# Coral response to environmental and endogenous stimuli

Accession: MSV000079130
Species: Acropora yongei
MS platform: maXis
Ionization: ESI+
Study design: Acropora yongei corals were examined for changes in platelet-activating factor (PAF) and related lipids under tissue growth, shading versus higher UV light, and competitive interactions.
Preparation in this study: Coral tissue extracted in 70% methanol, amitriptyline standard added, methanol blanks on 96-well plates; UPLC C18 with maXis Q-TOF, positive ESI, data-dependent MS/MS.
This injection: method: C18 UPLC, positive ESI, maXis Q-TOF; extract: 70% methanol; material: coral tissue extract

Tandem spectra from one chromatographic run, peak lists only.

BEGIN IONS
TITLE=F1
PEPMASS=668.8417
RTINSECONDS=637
226.949 100
430.912 81
665.476 34
431.915 31
566.890 30
498.909 29
362.925 29
369.870 24
533.443 24
440.952 22
107.968 21
158.968 21
194.073 21
270.966 18
END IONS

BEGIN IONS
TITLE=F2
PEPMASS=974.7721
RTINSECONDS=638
430.914 100
498.900 93
226.951 78
566.885 60
362.929 57
634.884 43
294.940 31
702.860 27
494.570 25
431.919 21
583.901 21
445.399 20
114.941 20
499.913 19
END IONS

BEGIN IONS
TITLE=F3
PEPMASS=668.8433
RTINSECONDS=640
226.952 100
498.893 57
566.895 40
362.928 31
430.905 29
634.869 25
602.480 22
312.150 21
294.933 19
227.951 19
331.386 18
380.938 18
600.472 18
526.070 17
END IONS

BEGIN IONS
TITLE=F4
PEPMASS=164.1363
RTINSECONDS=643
135.104 100
134.097 50
136.107 36
149.118 27
120.080 20
148.108 16
146.098 10
106.068 8
136.127 8
150.126 7
137.109 7
104.048 6
121.089 6
107.075 5
END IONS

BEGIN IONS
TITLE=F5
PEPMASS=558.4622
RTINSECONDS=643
226.952 100
158.962 55
216.921 28
287.165 28
174.941 27
362.915 26
386.191 26
486.505 25
228.959 25
217.084 23
437.188 22
554.887 22
396.071 22
403.312 22
END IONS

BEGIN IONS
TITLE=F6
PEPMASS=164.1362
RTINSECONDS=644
135.103 100
134.096 69
149.118 39
148.113 25
121.087 16
136.109 15
118.069 13
146.090 13
120.081 13
107.091 10
147.104 8
130.082 8
90.047 8
122.089 7
END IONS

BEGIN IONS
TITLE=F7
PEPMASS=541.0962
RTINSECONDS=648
200.953 100
226.953 30
336.926 28
132.991 17
430.386 16
372.171 16
270.988 15
473.369 15
198.961 15
201.971 14
107.086 13
259.098 13
362.016 13
337.090 13
END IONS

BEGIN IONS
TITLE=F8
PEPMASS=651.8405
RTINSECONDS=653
226.952 100
265.958 26
200.955 25
243.941 23
242.924 23
362.931 18
106.951 16
294.944 15
216.922 15
582.815 13
649.593 13
442.933 12
336.930 12
406.893 12
END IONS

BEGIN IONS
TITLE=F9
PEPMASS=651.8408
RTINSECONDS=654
226.950 100
265.957 33
243.942 31
242.923 26
200.953 22
158.963 20
463.329 15
129.987 14
551.447 14
463.889 13
436.048 12
313.269 12
583.492 12
369.182 12
END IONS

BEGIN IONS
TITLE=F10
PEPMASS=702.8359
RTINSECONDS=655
226.951 100
362.926 24
158.963 10
227.954 10
430.906 9
363.926 8
228.959 8
498.897 6
294.940 5
431.909 5
265.962 5
556.861 4
566.895 4
273.177 3
END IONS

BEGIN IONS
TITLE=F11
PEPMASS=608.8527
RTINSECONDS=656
200.952 100
226.949 52
265.960 36
336.922 24
158.960 18
129.984 11
375.938 11
543.116 11
150.124 11
468.935 11
430.913 10
402.260 10
267.962 10
305.225 10
END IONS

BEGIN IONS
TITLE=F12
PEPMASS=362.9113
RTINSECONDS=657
158.965 100
226.953 28
230.062 18
232.058 14
165.123 13
288.269 13
201.028 12
192.141 11
242.052 11
344.328 11
90.979 10
322.113 10
244.053 9
207.172 9
END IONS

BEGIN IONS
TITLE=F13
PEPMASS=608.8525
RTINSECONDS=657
336.926 100
226.951 94
200.952 77
265.957 45
404.915 28
515.899 26
266.975 23
472.908 16
401.939 16
274.882 15
129.988 14
430.921 13
158.965 13
202.951 12
END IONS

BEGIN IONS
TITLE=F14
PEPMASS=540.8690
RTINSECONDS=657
200.952 100
226.950 38
336.926 26
265.959 23
135.001 16
404.908 16
135.020 15
343.011 14
333.971 14
158.964 13
362.935 13
132.981 12
310.934 12
471.255 12
END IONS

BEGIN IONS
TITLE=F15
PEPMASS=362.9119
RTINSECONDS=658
158.963 100
230.061 31
90.978 24
226.950 17
344.230 13
361.285 12
227.956 11
161.153 10
200.995 10
240.063 10
163.972 10
232.057 10
160.969 9
294.071 8
END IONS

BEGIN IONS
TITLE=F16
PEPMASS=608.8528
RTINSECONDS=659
336.931 100
200.952 100
404.918 52
226.951 47
135.004 37
158.965 37
265.964 31
337.933 25
362.927 24
129.985 21
116.049 20
195.100 20
430.959 18
471.343 18
END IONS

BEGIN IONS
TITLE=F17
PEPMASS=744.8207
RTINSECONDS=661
472.902 100
336.929 52
430.922 49
404.921 41
362.930 38
469.926 37
265.969 35
226.954 31
401.940 27
540.894 27
473.910 23
583.870 22
470.937 21
608.880 21
END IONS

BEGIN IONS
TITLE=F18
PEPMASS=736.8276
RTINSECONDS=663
226.951 100
430.916 31
362.930 30
158.963 27
566.909 23
634.895 20
671.498 18
734.557 17
446.895 16
404.908 15
437.171 14
463.055 14
294.940 13
499.012 13
END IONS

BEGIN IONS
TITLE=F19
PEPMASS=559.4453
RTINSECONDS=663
158.963 100
226.950 74
557.451 59
215.144 46
217.198 44
216.927 43
227.952 41
200.950 39
421.232 39
433.310 38
488.447 37
265.954 36
352.904 36
395.651 36
END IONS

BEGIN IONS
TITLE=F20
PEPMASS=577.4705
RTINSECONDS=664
226.949 100
158.964 75
447.392 58
575.456 55
129.986 54
153.127 53
211.036 53
239.966 52
242.931 51
462.396 50
243.940 47
233.143 46
320.949 46
574.448 46
END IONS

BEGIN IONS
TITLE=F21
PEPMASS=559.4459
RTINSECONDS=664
226.950 100
366.905 44
158.959 38
298.927 37
216.926 35
557.452 25
200.950 25
434.894 24
136.111 23
445.359 23
353.195 23
227.964 21
231.926 21
342.764 21
END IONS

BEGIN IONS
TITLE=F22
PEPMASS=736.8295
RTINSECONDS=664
226.951 100
430.915 53
362.928 46
702.865 21
498.900 18
435.886 18
158.965 18
265.956 16
636.852 15
253.149 15
218.920 14
334.924 14
599.444 14
643.938 14
END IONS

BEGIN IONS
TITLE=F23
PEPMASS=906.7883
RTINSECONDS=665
430.915 100
362.929 53
226.952 44
498.902 42
566.897 39
294.936 26
634.887 21
158.968 19
635.881 15
838.856 14
499.913 13
295.129 9
379.922 9
194.147 9
END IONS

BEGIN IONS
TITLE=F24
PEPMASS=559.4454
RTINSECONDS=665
226.952 100
158.963 91
218.923 87
557.455 68
294.944 62
109.100 53
556.522 48
306.251 47
234.197 44
150.123 43
200.954 43
159.965 41
216.915 41
122.096 40
END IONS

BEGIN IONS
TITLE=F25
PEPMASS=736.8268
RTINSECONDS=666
226.950 100
430.916 61
634.879 34
362.925 26
498.913 26
160.966 23
566.918 22
158.960 22
328.894 21
448.902 21
533.465 20
578.347 20
185.117 20
733.287 19
END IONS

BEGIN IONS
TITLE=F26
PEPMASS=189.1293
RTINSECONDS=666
134.097 100
149.120 59
148.112 30
135.099 28
173.109 26
160.114 21
101.960 18
118.062 18
146.076 17
110.065 16
161.115 16
120.077 16
146.093 16
150.121 16
END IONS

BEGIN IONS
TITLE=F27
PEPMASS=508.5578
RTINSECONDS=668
239.041 100
243.946 92
443.241 91
235.061 88
307.864 86
242.283 85
230.930 83
167.004 82
226.953 80
305.035 73
489.485 68
451.263 65
401.179 64
433.305 55
END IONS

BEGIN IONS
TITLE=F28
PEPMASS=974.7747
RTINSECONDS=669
430.908 100
498.896 80
226.950 75
566.892 69
362.926 48
702.863 32
770.838 27
634.870 26
265.981 23
421.327 22
294.945 21
838.834 20
431.912 19
566.954 18
END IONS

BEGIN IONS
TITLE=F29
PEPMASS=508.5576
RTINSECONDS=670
226.950 100
371.213 89
505.390 89
129.983 87
336.928 87
200.953 81
252.910 81
363.937 76
506.545 76
305.016 75
505.336 70
239.964 68
270.312 68
158.963 65
END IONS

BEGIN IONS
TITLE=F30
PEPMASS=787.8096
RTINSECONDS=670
226.949 100
362.917 41
447.901 26
537.930 22
472.902 19
467.938 17
158.968 17
284.995 17
310.923 16
375.929 16
242.931 15
430.903 15
350.230 15
498.910 15
END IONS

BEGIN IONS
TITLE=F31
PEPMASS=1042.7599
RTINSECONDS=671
226.948 100
566.877 66
498.896 63
634.875 61
702.851 61
430.909 52
635.880 28
838.836 27
363.936 27
362.926 25
770.845 23
294.937 21
818.615 21
704.856 17
END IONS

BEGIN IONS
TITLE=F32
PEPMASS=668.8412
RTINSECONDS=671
226.947 100
430.909 61
362.924 56
158.962 36
666.580 29
498.892 28
566.878 24
530.329 23
294.938 21
378.902 19
464.896 18
363.942 18
311.298 15
570.857 15
END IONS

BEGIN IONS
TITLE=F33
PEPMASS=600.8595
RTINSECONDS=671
226.948 100
362.925 54
430.907 32
158.965 27
268.959 21
462.870 20
97.095 18
309.888 17
574.863 17
598.547 17
397.194 16
533.446 16
200.952 16
294.931 15
END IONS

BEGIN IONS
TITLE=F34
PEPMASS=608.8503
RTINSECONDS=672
200.952 100
226.951 42
265.965 31
336.930 17
270.972 15
228.965 12
351.235 12
162.999 11
524.419 11
203.064 11
605.394 10
577.365 10
537.290 10
501.437 10
END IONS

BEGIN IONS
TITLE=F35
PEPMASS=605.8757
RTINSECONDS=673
200.950 100
265.960 32
226.948 30
129.990 25
242.919 18
172.110 17
158.968 15
197.968 15
245.076 15
282.322 15
362.923 15
404.918 15
243.937 14
268.938 14
END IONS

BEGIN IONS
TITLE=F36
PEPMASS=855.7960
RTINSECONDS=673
226.950 100
447.900 42
158.964 34
242.933 31
430.917 25
566.903 22
586.197 20
543.359 20
485.360 18
284.909 18
655.235 18
711.700 18
535.082 17
702.845 17
END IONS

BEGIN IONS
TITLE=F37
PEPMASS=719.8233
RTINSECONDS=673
226.951 100
310.931 35
242.922 30
243.940 27
362.933 26
472.910 21
379.917 21
540.896 20
265.960 20
227.956 19
200.953 19
469.920 18
591.393 17
717.339 16
END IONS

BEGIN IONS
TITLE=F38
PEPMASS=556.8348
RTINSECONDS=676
226.951 100
216.921 47
158.964 37
554.380 22
336.918 22
265.965 21
261.148 18
122.105 17
230.931 17
218.919 17
286.226 17
298.907 17
294.941 16
497.446 16
END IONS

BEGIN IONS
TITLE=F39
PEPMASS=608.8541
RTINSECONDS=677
200.952 100
226.951 46
336.923 29
338.925 14
265.966 14
158.965 13
129.989 12
329.257 12
267.967 11
270.985 11
339.006 11
515.896 11
123.042 11
352.894 11
END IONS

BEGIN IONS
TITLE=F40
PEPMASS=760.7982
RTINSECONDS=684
226.972 100
200.975 36
362.959 31
352.929 28
294.969 27
566.956 27
392.276 20
421.943 19
430.963 18
745.646 18
404.382 18
184.081 17
229.949 17
158.979 17
END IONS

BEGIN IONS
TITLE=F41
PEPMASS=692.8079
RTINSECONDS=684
226.972 100
540.932 41
216.944 31
158.976 31
200.983 25
177.033 18
217.965 17
218.945 16
362.969 15
447.939 15
461.948 14
282.098 14
437.238 14
566.937 14
END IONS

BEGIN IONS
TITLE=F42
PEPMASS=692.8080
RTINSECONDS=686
226.972 100
200.971 39
336.961 18
362.955 18
227.970 15
120.977 12
294.975 12
216.944 12
472.944 12
140.970 11
337.956 11
377.299 11
422.911 10
281.954 10
END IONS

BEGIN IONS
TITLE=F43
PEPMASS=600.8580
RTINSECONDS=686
226.951 100
158.963 57
430.912 43
362.926 24
566.877 22
533.458 17
598.392 16
437.866 15
355.165 15
566.927 15
534.438 14
597.336 14
258.176 14
466.234 14
END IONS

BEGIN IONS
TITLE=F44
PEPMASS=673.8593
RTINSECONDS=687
200.951 100
226.952 49
265.960 32
336.928 31
129.987 24
158.964 22
242.922 21
401.946 20
400.949 17
197.977 14
122.878 14
404.913 14
333.938 14
430.917 14
END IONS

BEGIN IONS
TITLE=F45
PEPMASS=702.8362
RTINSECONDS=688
226.951 100
362.924 26
430.911 18
294.939 8
158.965 7
498.914 5
227.954 5
265.962 4
431.920 4
363.933 3
541.269 3
391.285 3
699.052 3
347.010 2
END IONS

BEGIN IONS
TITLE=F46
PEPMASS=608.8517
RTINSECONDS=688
336.927 100
200.951 70
226.951 29
404.910 18
589.449 13
265.968 12
362.918 11
270.971 11
504.253 11
181.093 10
443.921 10
216.917 10
135.003 10
363.932 10
END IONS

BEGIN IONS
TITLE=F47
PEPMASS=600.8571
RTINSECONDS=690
226.952 100
158.964 74
430.914 62
498.896 50
362.925 43
200.957 26
394.884 21
424.958 19
238.181 17
515.394 17
397.046 16
271.054 16
294.939 15
324.901 15
END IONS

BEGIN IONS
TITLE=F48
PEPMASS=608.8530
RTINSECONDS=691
336.926 100
265.964 46
226.953 35
404.915 33
270.975 24
447.895 24
200.950 23
472.895 19
243.947 18
158.966 18
606.433 18
515.881 17
242.931 17
311.925 15
END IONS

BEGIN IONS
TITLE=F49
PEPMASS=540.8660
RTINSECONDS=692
200.951 100
226.949 62
129.983 28
158.965 24
170.079 20
136.001 20
227.961 19
130.987 16
181.050 15
197.969 15
256.261 15
241.040 15
198.978 14
239.966 14
END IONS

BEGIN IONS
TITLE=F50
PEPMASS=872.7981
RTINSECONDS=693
226.950 100
430.915 37
598.854 32
702.864 23
770.848 21
362.920 19
336.937 19
499.907 19
129.986 18
227.948 18
420.333 17
870.210 15
240.965 15
498.908 15
END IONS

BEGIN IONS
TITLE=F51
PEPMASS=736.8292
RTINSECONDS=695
226.950 100
566.878 67
430.913 48
498.905 34
634.879 31
362.922 30
158.963 26
228.961 15
429.352 15
632.893 15
327.008 15
597.879 15
597.090 14
231.126 14
END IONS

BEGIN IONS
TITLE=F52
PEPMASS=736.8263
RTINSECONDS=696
226.950 100
430.911 69
294.941 30
362.923 25
498.910 25
634.879 22
90.977 22
261.129 15
462.912 13
158.964 12
702.877 12
159.968 11
311.913 11
669.244 11
END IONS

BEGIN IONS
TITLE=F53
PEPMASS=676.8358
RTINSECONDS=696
336.922 100
200.951 56
404.911 39
226.952 34
469.933 24
472.897 23
401.924 19
294.937 19
613.523 17
266.976 15
307.217 15
362.936 13
515.911 13
265.962 13
END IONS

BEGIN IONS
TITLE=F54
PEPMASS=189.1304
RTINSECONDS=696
134.095 100
149.118 64
160.120 14
146.099 14
172.109 13
123.965 13
145.083 13
159.091 12
148.110 12
150.124 12
148.134 11
135.096 11
108.925 10
175.117 10
END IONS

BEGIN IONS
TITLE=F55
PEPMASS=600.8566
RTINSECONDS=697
226.949 100
362.925 54
158.963 45
430.918 31
200.945 23
90.977 22
534.463 18
498.898 15
598.648 14
295.937 14
310.913 13
178.892 12
294.939 12
486.911 12
END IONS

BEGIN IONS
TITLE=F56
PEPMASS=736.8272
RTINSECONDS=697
226.950 100
362.926 60
702.864 46
498.902 43
634.868 42
430.916 40
294.940 25
216.933 20
566.897 20
365.091 19
463.184 19
566.857 19
433.318 17
406.945 17
END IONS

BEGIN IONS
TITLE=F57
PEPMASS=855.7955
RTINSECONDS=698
226.951 100
447.907 51
430.916 46
515.897 32
158.964 29
362.935 26
498.896 25
197.978 19
163.032 18
498.925 18
431.923 17
692.867 17
246.077 16
265.957 16
END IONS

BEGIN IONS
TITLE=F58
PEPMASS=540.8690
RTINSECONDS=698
200.951 100
226.951 29
158.963 26
129.989 16
228.962 15
197.978 13
154.126 12
269.062 12
330.891 12
135.000 11
243.936 11
184.889 11
276.921 11
155.111 11
END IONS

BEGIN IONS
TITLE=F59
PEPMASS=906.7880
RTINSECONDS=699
430.912 100
362.924 64
498.906 53
226.951 44
566.880 29
634.870 28
431.920 18
294.936 15
158.963 12
770.853 11
635.874 11
637.867 10
566.953 10
437.163 10
END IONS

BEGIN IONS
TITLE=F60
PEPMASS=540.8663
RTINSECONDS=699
200.953 100
129.991 43
454.263 20
500.413 19
226.953 19
201.951 18
243.944 18
310.920 18
158.961 18
228.956 16
273.000 16
338.020 15
497.381 15
432.920 15
END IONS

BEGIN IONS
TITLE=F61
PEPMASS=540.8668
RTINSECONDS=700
200.951 100
158.964 31
226.953 17
197.970 16
90.973 15
129.990 13
337.057 13
209.074 13
129.132 12
269.035 11
404.198 11
539.361 11
165.163 10
268.934 10
END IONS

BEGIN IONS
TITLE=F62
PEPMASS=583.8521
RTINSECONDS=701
226.953 100
243.942 24
265.962 22
129.991 18
108.946 15
124.938 15
449.240 15
158.963 14
581.468 14
392.651 13
165.089 12
200.955 12
394.249 12
541.429 12
END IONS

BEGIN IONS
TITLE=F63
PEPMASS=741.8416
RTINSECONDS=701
226.951 100
265.961 65
336.928 54
200.949 46
401.932 40
362.927 36
472.915 23
229.094 23
333.944 22
389.341 22
161.020 21
135.042 21
540.867 21
405.019 20
END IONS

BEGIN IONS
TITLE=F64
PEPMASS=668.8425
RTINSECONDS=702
226.950 100
430.915 30
243.938 22
362.926 19
566.894 18
294.941 15
129.834 13
326.897 12
404.908 11
258.902 11
498.900 11
465.167 11
158.962 10
529.016 10
END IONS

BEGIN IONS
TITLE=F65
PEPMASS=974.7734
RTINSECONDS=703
430.913 100
498.900 70
226.950 70
362.925 63
566.891 50
634.872 42
702.854 30
431.920 27
227.948 25
906.800 20
294.938 20
158.964 15
838.865 14
499.903 14
END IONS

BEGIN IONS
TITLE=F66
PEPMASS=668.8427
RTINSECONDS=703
226.952 100
430.915 56
158.962 39
294.937 25
362.927 25
566.891 24
498.884 17
328.970 13
393.239 13
363.926 12
276.914 12
265.982 11
243.943 11
434.922 11
END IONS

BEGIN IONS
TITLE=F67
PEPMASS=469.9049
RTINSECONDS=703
129.987 100
200.952 24
265.976 14
197.974 13
198.995 13
226.948 12
237.101 12
158.962 12
238.952 11
227.957 10
221.966 8
451.230 8
130.993 8
261.094 7
END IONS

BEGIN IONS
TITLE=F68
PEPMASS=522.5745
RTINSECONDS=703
200.950 100
317.166 71
226.964 57
433.243 54
158.965 52
248.995 52
158.984 50
321.237 49
346.950 48
463.226 47
343.220 45
266.859 44
316.974 42
276.927 41
END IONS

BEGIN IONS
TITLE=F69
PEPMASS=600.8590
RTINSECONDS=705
226.950 100
430.914 25
158.965 22
227.956 18
362.923 12
228.950 11
422.892 10
498.914 10
400.256 8
431.909 8
201.951 7
243.937 7
445.411 7
295.942 7
END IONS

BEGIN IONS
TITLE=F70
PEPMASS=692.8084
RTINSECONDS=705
226.951 100
216.922 79
158.963 55
336.930 31
434.902 31
206.067 29
404.926 27
284.906 24
401.934 24
200.960 23
570.860 23
554.470 23
174.944 22
273.079 22
END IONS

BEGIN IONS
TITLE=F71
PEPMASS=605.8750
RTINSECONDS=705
200.952 100
265.964 66
226.951 48
129.985 31
158.960 25
197.980 25
336.927 19
533.440 16
247.165 14
300.910 13
535.307 13
448.942 12
393.306 12
243.944 12
END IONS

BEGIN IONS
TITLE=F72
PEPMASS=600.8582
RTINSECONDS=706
226.951 100
430.911 50
362.929 48
158.963 36
566.883 21
294.943 20
326.904 16
159.961 16
498.896 15
228.966 15
223.089 14
363.917 13
399.274 12
330.228 12
END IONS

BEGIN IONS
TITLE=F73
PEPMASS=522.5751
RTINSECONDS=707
385.184 100
135.003 78
295.197 74
158.967 68
321.167 63
445.396 63
237.105 58
350.960 58
353.320 58
520.599 53
203.062 51
456.353 51
520.267 51
227.952 49
END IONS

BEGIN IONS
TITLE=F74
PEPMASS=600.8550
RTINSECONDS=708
226.951 100
362.924 49
158.967 41
430.914 38
498.905 21
566.890 20
220.216 16
383.140 15
228.964 15
399.032 15
336.941 14
499.889 14
328.001 13
320.223 13
END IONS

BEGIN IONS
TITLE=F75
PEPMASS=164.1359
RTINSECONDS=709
135.104 100
134.097 65
149.120 29
120.081 21
136.108 20
148.111 13
106.065 11
107.073 8
103.058 7
121.076 7
122.092 7
92.061 7
95.083 7
108.078 6
END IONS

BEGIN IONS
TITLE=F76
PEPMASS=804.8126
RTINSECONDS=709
226.951 100
430.918 50
158.962 32
136.111 29
294.934 27
362.928 23
566.897 21
702.856 18
227.957 18
140.117 17
770.859 17
461.935 16
472.919 16
242.922 16
END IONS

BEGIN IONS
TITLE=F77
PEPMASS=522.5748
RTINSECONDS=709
225.074 100
269.863 97
381.295 96
146.977 88
471.281 88
309.172 81
387.170 79
158.958 78
184.976 78
239.969 78
271.317 78
243.938 77
385.191 74
250.106 71
END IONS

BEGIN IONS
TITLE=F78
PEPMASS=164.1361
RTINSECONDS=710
134.096 100
135.103 82
120.080 26
148.109 16
149.119 16
106.064 12
122.092 10
121.087 9
128.061 9
107.068 9
136.111 9
150.122 8
162.131 8
135.156 8
END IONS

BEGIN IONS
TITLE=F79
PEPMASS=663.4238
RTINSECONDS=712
551.328 100
607.390 97
496.271 78
495.265 69
552.324 68
226.948 43
608.392 28
553.343 28
158.970 22
497.262 21
281.937 21
606.521 21
441.221 20
473.278 18
END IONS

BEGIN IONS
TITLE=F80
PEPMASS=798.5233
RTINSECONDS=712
136.112 100
184.073 33
362.932 26
226.949 15
685.432 14
137.110 13
430.910 13
795.549 13
796.637 10
136.050 10
443.934 9
694.822 9
121.092 9
400.244 9
END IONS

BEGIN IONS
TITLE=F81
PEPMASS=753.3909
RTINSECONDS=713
685.438 100
686.430 50
226.951 18
265.961 15
498.906 14
709.386 13
148.083 10
420.896 10
685.511 10
688.623 10
158.960 10
687.432 9
401.955 9
751.548 9
END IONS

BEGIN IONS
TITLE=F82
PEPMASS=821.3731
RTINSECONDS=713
685.430 100
226.953 49
686.432 40
759.528 34
818.600 30
430.910 19
750.689 17
540.881 17
227.953 16
404.913 16
153.141 16
281.940 15
164.141 15
537.943 14
END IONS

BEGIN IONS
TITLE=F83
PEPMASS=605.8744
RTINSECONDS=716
200.903 100
197.927 39
129.955 32
265.895 31
226.895 30
158.925 22
336.852 19
604.349 19
603.255 17
491.135 14
603.376 13
266.994 13
268.875 12
604.006 12
END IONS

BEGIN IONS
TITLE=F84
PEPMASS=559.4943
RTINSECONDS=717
216.904 100
298.902 92
519.228 70
158.951 64
539.391 64
226.938 63
357.103 61
90.969 57
520.862 55
124.039 51
363.218 51
232.067 49
200.943 45
336.901 45
END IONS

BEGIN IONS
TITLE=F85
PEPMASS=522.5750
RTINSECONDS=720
197.985 100
270.311 89
321.175 87
373.222 84
259.912 80
182.972 79
158.956 77
344.877 77
226.952 70
252.872 69
350.257 67
408.921 67
462.360 67
404.910 66
END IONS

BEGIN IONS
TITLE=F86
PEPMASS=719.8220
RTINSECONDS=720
226.951 100
243.942 37
242.923 32
362.921 25
158.964 23
311.921 22
309.986 18
432.904 18
305.173 16
202.953 15
717.586 14
352.895 14
378.992 14
420.890 13
END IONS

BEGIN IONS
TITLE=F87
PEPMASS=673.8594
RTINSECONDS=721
226.950 100
265.960 65
336.924 55
200.951 51
158.961 25
268.935 22
153.052 20
405.911 20
489.387 20
337.024 16
362.921 16
382.869 15
587.530 14
129.988 14
END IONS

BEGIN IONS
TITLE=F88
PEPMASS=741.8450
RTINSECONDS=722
226.950 100
336.925 51
362.928 50
265.964 45
158.964 36
200.951 34
430.906 30
738.495 20
404.950 17
268.014 17
533.212 17
404.903 16
191.038 15
583.878 15
END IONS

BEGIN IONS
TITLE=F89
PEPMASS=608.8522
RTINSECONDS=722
200.950 100
336.926 100
226.949 81
265.964 33
362.928 22
566.874 19
270.976 18
337.928 17
294.969 16
202.961 15
440.178 15
158.962 15
434.879 14
228.955 14
END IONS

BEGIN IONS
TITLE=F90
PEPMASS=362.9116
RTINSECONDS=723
158.964 100
232.055 54
226.947 49
240.053 30
242.052 23
275.189 23
148.109 22
284.293 22
200.958 22
90.971 21
230.063 21
159.968 20
227.956 19
104.965 19
END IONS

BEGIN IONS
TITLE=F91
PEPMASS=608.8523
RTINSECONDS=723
336.924 100
200.948 67
226.949 61
404.914 46
265.959 36
158.968 26
337.918 24
378.904 23
515.922 18
339.031 18
394.291 18
362.910 17
430.897 17
511.934 17
END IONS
